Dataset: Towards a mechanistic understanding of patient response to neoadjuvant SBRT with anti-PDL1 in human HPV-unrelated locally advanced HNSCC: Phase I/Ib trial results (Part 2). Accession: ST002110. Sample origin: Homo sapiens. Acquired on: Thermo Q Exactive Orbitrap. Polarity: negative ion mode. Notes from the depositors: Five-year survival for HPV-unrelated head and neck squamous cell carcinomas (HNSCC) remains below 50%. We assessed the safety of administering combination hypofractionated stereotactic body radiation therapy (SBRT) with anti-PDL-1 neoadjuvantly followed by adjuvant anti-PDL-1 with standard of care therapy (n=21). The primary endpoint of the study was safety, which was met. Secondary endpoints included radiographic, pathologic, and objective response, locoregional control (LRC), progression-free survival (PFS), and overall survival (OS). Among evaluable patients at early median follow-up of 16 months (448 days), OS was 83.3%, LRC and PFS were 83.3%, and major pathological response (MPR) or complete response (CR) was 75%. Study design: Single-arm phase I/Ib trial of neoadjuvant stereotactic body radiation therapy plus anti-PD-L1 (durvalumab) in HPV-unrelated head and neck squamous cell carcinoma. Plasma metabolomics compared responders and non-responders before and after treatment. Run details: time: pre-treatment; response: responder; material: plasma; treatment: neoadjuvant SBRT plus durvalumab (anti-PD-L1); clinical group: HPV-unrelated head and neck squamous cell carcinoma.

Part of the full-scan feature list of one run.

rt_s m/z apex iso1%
36 98.954 3.9e5 -
36 155.950 3.6e5 -
36 113.012 3.6e5 -
36 406.992 3.4e5 -
36 433.962 2.4e5 -
36 96.959 9.2e6 -
36 112.936 2.6e6 -
36 84.020 1.5e6 -
36 632.989 1.5e6 32
36 238.833 1.2e6 -
36 536.933 8.0e5 41
36 100.998 7.5e5 -
36 352.997 4.9e5 -
36 627.984 4.6e5 -
36 216.478 4.1e5 -
36 69.008 2.6e5 -
36 533.925 2.6e5 -
36 184.954 2.5e5 -
37 207.014 7.8e5 -
37 128.010 7.0e5 -
37 518.960 5.0e5 -
37 73.028 3.9e5 -
37 115.002 3.8e5 -
37 114.932 3.0e5 -
37 191.019 1.6e9 7
37 111.007 5.6e7 5
37 87.007 1.6e7 3
37 85.028 7.3e6 5
37 613.020 6.7e6 18
37 147.029 5.6e6 5
37 133.013 3.0e6 -
37 597.042 2.0e6 29
37 154.997 1.5e6 -
37 101.023 8.7e5 -
37 190.800 8.1e5 -
37 130.997 7.5e5 -
37 191.239 7.3e5 -
37 230.030 5.0e5 -
37 173.008 3.3e7 6
37 129.018 1.7e7 6
37 274.972 9.3e6 6
37 288.987 4.7e6 7
37 420.993 3.4e6 16
37 258.994 2.6e6 -
37 168.998 2.2e6 -
37 170.960 1.8e6 -
37 184.976 1.8e6 -
37 205.035 1.6e6 -
37 405.016 1.5e6 -
37 273.010 1.5e6 -
37 246.977 1.2e6 -
37 154.983 1.1e6 -
37 230.982 1.0e6 -
37 209.993 9.3e5 -
37 145.013 8.3e5 -
37 142.965 7.4e5 -
37 126.987 6.1e5 -
38 96.968 2.9e7 -
38 405.028 1.1e7 14
38 146.045 9.3e6 5
38 78.957 5.1e6 -
38 310.968 6.4e5 -
38 132.029 4.4e5 -
38 248.978 3.3e6 -
38 213.001 2.9e6 -
38 135.029 1.2e6 -
38 259.007 7.7e5 -
38 390.919 6.6e5 -
38 270.960 4.1e6 -
38 154.927 3.4e6 -
38 328.919 1.8e6 -
38 280.989 1.5e6 7
38 272.957 1.3e6 -
38 160.841 1.3e6 -
38 162.838 1.2e6 -
38 196.842 8.9e5 -
38 234.868 8.5e5 -
38 134.893 8.1e5 -
38 164.956 6.8e5 -
38 236.865 6.3e5 -
38 198.839 4.9e5 -
38 350.786 3.6e5 -
38 296.038 3.6e5 -
38 338.947 3.5e5 -
38 350.901 3.4e5 -
38 199.968 3.3e5 -
38 410.856 3.3e5 -
38 352.898 2.5e5 -
38 92.926 4.0e7 -
38 94.924 2.8e7 -
38 268.801 8.8e6 -
38 270.798 5.5e6 -
38 266.804 5.2e6 -
38 96.921 4.7e6 -
38 288.778 4.0e6 -
38 150.885 3.8e6 -
38 152.883 3.8e6 -
38 210.842 2.3e6 -
38 326.759 2.2e6 -
38 328.757 2.0e6 -
